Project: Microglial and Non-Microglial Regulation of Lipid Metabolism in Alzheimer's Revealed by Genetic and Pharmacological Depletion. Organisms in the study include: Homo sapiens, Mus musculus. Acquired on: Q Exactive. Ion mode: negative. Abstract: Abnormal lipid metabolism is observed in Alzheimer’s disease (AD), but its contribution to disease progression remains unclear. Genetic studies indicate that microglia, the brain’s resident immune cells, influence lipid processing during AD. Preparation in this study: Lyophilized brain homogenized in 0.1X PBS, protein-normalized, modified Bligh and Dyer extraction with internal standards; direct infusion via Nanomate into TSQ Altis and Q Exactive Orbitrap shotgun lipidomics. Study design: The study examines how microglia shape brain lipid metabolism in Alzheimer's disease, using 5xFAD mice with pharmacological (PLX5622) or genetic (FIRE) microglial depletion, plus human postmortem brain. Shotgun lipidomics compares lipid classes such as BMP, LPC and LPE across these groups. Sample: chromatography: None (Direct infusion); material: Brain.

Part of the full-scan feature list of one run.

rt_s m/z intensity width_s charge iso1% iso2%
85 936.916 5.1e4 25 - - -
85 955.927 5.0e4 6 - - -
85 879.497 5.0e4 10 - - -
85 759.937 4.8e4 6 - - -
86 721.500 8.3e4 12 - - -
86 724.429 8.7e4 49 - - -
86 903.601 6.3e4 10 - - -
86 730.562 5.6e4 54 - - -
86 834.575 5.4e4 15 - - -
86 866.500 5.3e4 18 - - -
86 944.507 5.0e4 54 - - -
87 855.520 6.0e4 18 - - -
87 833.516 5.9e4 28 - - -
87 632.445 4.9e4 15 - - -
88 818.580 5.4e4 7 - - -
88 852.524 5.0e4 7 - - -
88 838.536 5.3e4 2 - - -
88 856.498 5.1e4 6 - - -
88 746.557 4.9e4 10 - - -
90 810.539 6.6e4 4 - - -
90 783.529 5.4e4 40 - - -
91 912.456 5.5e4 31 - - -
92 800.561 5.7e4 12 - - -
92 820.603 5.5e4 9 - - -
92 765.536 7.4e4 9 - - -
92 604.476 4.8e4 13 - - -
93 754.549 5.0e4 11 - - -
93 910.934 5.3e4 24 - - -
94 524.296 5.5e4 9 - - -
94 908.920 5.5e4 7 - - -
94 845.606 5.4e4 19 - - -
95 787.526 2.4e5 38 - - -
95 768.512 9.4e4 5 - - -
95 625.941 6.0e4 8 - - -
95 807.675 5.3e4 8 - - -
95 806.565 7.3e4 18 - - -
95 925.921 6.6e4 14 - - -
95 760.483 5.7e4 15 - - -
95 878.518 5.6e4 33 - - -
95 832.541 5.1e4 9 - - -
95 953.834 5.0e4 6 - - -
96 776.554 1.5e5 7 - - -
96 759.937 5.8e4 5 - - -
96 809.562 5.3e4 8 - - -
97 850.519 5.8e4 10 - - -
97 532.295 5.6e4 10 - - -
97 656.572 5.3e4 26 - - -
98 819.547 6.7e4 15 - - -
99 776.550 1.8e5 7 - - -
99 542.949 1.4e5 2 - - -
99 859.622 7.8e4 23 - - -
99 953.835 6.7e4 3 - - -
99 895.577 5.4e4 19 - - -
100 567.443 5.4e4 8 - - -
100 958.916 4.8e4 6 - - -
101 822.558 8.8e4 18 - - -
101 795.530 7.0e4 14 - - -
101 833.516 5.2e4 5 - - -
101 752.941 4.9e4 12 - - -
102 718.531 7.8e4 17 - - -
102 715.563 6.5e4 10 - - -
102 833.502 5.8e4 16 - - -
102 851.609 5.5e4 25 - - -
102 754.548 5.2e4 3 - - -
105 823.540 5.5e4 8 - - -
105 912.456 5.2e4 3 - - -
106 748.523 3.0e5 18 - - -
106 798.555 2.7e5 21 - - -
106 675.938 9.8e4 10 - - -
106 872.516 7.3e4 17 - - -
106 597.426 6.0e4 18 - - -
106 779.477 5.8e4 33 - - -
106 916.506 5.7e4 33 - - -
106 753.559 5.6e4 8 - - -
106 632.445 5.1e4 18 - - -
106 524.296 5.1e4 6 - - -
106 549.317 4.9e4 5 - - -
106 842.929 7.7e4 11 - - -
106 878.493 7.6e4 8 1 53 -
106 659.142 5.9e4 14 - - -
106 760.482 5.8e4 7 - - -
106 946.577 5.2e4 25 - - -
106 772.579 4.8e4 7 - - -
107 759.936 5.7e4 6 - - -
107 800.562 4.8e4 15 - - -
107 680.572 4.8e4 17 - - -
107 793.555 1.0e5 5 - - -
107 625.941 6.4e4 5 - - -
107 925.921 6.3e4 11 - - -
107 571.108 5.4e4 21 - - -
107 619.285 4.9e4 11 - - -
108 780.408 5.6e4 9 - - -
108 898.485 5.1e4 12 - - -
108 641.525 5.0e4 18 - - -
108 511.105 5.0e4 18 - - -
109 849.593 5.0e4 26 - - -
110 936.915 6.1e4 17 - - -
110 726.942 5.0e4 4 - - -
111 752.556 7.6e4 13 - - -
115 834.575 5.9e4 70 - - -
115 848.561 5.0e4 7 - - -
115 730.562 5.6e4 8 - - -
115 689.482 5.0e4 16 - - -
116 775.931 9.9e4 5 - - -
116 908.636 7.4e4 14 - - -
116 845.606 5.3e4 6 - - -
117 851.609 4.9e4 8 - - -
118 838.631 1.0e5 4 - - -
118 702.541 7.4e4 9 - - -
118 659.517 6.1e4 18 - - -
118 877.623 5.7e4 38 - - -
118 768.455 5.2e4 7 - - -
118 830.624 5.2e4 7 - - -
118 759.470 5.0e4 6 - - -
118 872.633 5.4e4 49 - - -
119 585.124 5.0e4 20 - - -
119 759.936 7.8e4 10 - - -
119 845.542 6.0e4 7 - - -
119 776.939 5.6e4 28 - - -
119 838.536 5.3e4 4 - - -
120 780.511 1.2e5 9 1 56 -
120 921.612 6.6e4 101 - - -
120 895.484 6.4e4 7 - - -
120 626.525 5.3e4 13 - - -
120 908.919 5.2e4 17 - - -
120 903.601 4.9e4 5 - - -
121 567.443 5.0e4 6 - - -
121 659.142 6.2e4 37 - - -
121 604.948 6.0e4 48 - - -
122 558.403 1.2e5 3 - - -
122 542.372 9.6e4 4 - - -
122 560.400 6.7e4 8 - - -
124 809.588 6.1e4 23 - - -
125 765.536 9.6e4 17 - - -
125 718.524 7.3e4 9 - - -
125 820.602 5.7e4 3 - - -
125 752.941 5.6e4 27 - - -
125 772.581 4.9e4 6 - - -
126 787.526 1.8e5 13 - - -
126 844.540 9.1e4 11 - - -
126 855.520 5.2e4 12 - - -
126 868.946 5.9e4 12 - - -
126 800.562 4.9e4 8 - - -
127 892.641 9.7e4 15 - - -
127 822.558 9.0e4 9 - - -
128 524.296 6.4e4 10 - - -
128 730.562 5.1e4 20 - - -
128 760.483 5.8e4 22 - - -
128 810.539 4.8e4 4 - - -
129 792.564 7.0e4 13 - - -
130 858.924 7.0e4 6 - - -
130 768.455 6.2e4 25 - - -
130 560.400 5.4e4 9 - - -
130 798.555 2.6e5 12 - - -
130 850.519 6.9e4 34 - - -
130 571.108 5.6e4 32 - - -
131 770.932 6.4e4 30 - - -
131 682.474 9.7e4 22 - - -
131 895.577 5.5e4 33 - - -
131 545.318 5.1e4 12 - - -
131 689.482 4.9e4 14 - - -
132 632.445 5.4e4 17 - - -
132 925.921 5.8e4 14 - - -
132 845.606 5.2e4 14 - - -
132 884.444 4.9e4 6 - - -
133 884.533 2.1e5 25 - - -
133 833.607 1.4e5 25 - - -
133 742.936 1.2e5 7 - - -
133 675.937 8.0e4 5 - - -
133 652.949 6.7e4 10 - - -
133 558.330 6.5e4 44 - - -
133 908.920 6.4e4 42 - - -
133 715.564 6.0e4 8 - - -
133 830.624 5.3e4 12 - - -
133 656.572 5.0e4 16 - - -
133 916.506 4.9e4 12 - - -
133 619.285 4.8e4 20 - - -
133 800.477 9.6e4 24 1 61 -
133 793.531 9.4e4 45 - - -
133 759.489 9.1e4 25 - - -
133 806.566 8.4e4 18 - - -
133 604.513 7.2e4 39 - - -
133 876.932 6.9e4 42 - - -
133 626.948 6.7e4 19 - - -
133 776.938 6.3e4 7 - - -
133 912.456 6.2e4 37 - - -
133 877.623 5.6e4 33 - - -
133 654.556 5.4e4 37 - - -
133 852.524 5.2e4 6 - - -
133 893.616 5.1e4 9 - - -
134 807.674 5.6e4 19 - - -
136 880.606 6.1e4 24 - - -
137 838.536 5.2e4 6 - - -
138 892.641 9.0e4 17 - - -
138 819.547 6.5e4 44 - - -
138 851.609 5.7e4 37 - - -
138 779.477 5.4e4 31 - - -
139 787.526 2.1e5 11 - - -
139 526.954 1.1e5 8 - - -
139 820.602 7.9e4 27 - - -
